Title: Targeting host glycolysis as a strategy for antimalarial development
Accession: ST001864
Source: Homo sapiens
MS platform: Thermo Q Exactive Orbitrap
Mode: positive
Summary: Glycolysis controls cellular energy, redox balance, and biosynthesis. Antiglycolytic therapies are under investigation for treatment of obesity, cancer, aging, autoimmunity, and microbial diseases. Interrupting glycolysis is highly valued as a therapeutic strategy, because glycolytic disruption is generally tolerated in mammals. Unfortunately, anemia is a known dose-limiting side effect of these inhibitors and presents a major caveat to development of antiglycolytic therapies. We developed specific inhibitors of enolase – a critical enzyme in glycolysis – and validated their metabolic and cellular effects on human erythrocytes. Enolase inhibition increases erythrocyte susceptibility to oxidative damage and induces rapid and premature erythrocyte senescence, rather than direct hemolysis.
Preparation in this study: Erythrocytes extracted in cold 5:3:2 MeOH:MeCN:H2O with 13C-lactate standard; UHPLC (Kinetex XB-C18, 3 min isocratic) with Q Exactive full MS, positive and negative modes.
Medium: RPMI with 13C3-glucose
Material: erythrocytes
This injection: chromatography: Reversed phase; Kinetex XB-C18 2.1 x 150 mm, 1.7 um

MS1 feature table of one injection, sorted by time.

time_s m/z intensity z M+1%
63 169.095 1.9e5 - -
63 122.920 1.8e5 - -
63 138.032 1.8e5 - -
63 436.859 1.6e5 - -
63 588.808 1.6e5 - -
63 414.215 1.4e5 - -
63 540.805 1.3e5 - -
63 608.792 1.2e5 - -
63 474.752 1.2e5 - -
63 676.779 1.1e5 - -
63 265.848 1.1e5 - -
63 696.685 9.9e4 - -
63 442.865 8.5e4 - -
63 218.920 8.3e4 - -
63 626.701 8.2e4 - -
64 840.691 2.2e5 - -
65 432.767 3.1e5 - -
65 866.695 3.1e5 - -
65 344.984 3.0e5 - -
65 688.743 3.0e5 - -
65 116.891 3.0e5 - -
65 570.740 2.9e5 - -
65 514.876 2.9e5 - -
65 638.728 2.8e5 - -
65 548.822 2.8e5 - -
65 772.704 2.8e5 - -
65 652.704 2.8e5 - -
65 720.691 2.8e5 - -
65 678.707 2.8e5 - -
65 622.753 2.6e5 - -
65 722.689 2.6e5 - -
65 732.719 2.6e5 - -
65 750.785 2.5e5 - -
65 788.678 2.5e5 - -
65 706.715 2.4e5 - -
65 756.730 2.4e5 - -
65 700.770 2.4e5 - -
65 329.010 2.3e5 - -
65 800.706 2.3e5 - -
65 454.830 2.3e5 - -
65 834.746 2.3e5 - -
65 882.669 2.3e5 - -
65 748.694 2.2e5 - -
65 294.843 2.2e5 - -
65 538.792 2.2e5 - -
65 108.949 2.2e5 - -
65 666.824 2.1e5 - -
65 332.832 2.1e5 - -
65 790.676 2.1e5 - -
65 856.666 2.0e5 - -
65 816.681 2.0e5 - -
65 774.702 2.0e5 - -
65 374.808 2.0e5 - -
65 672.769 2.0e5 - -
65 654.701 2.0e5 - -
65 386.843 1.9e5 - -
65 690.741 1.8e5 - -
65 129.053 1.8e5 - -
65 804.652 1.8e5 - -
65 616.809 1.7e5 - -
65 516.729 1.7e5 - -
65 362.926 1.7e5 - -
65 606.779 1.7e5 - -
65 740.756 1.6e5 - -
65 842.690 1.6e5 - -
65 824.717 1.5e5 - -
65 758.728 1.5e5 - -
65 818.772 1.5e5 - -
65 762.672 1.5e5 - -
65 868.694 1.5e5 - -
65 832.657 1.3e5 - -
65 852.720 1.3e5 - -
65 334.829 1.1e5 - -
66 278.869 3.1e5 - -
66 171.053 3.0e5 - -
66 528.756 2.9e5 - -
66 596.744 2.9e5 - -
66 464.860 2.9e5 - -
66 253.120 2.9e5 - -
66 664.731 2.8e5 - -
66 223.025 2.8e5 - -
66 197.101 2.6e5 - -
66 434.765 2.6e5 - -
66 251.031 2.4e5 - -
66 249.052 2.3e5 - -
66 166.951 2.3e5 - -
66 126.921 2.3e5 - -
66 784.732 2.2e5 - -
66 360.958 2.2e5 - -
66 178.059 2.1e5 - -
66 231.989 2.0e5 - -
66 680.707 2.0e5 - -
66 458.769 1.9e5 - -
66 255.063 1.9e5 - -
66 830.657 1.9e5 - -
66 187.073 1.8e5 - -
66 219.083 1.8e5 - -
66 610.721 1.7e5 - -
66 176.936 1.7e5 - -
66 316.858 1.6e5 - -
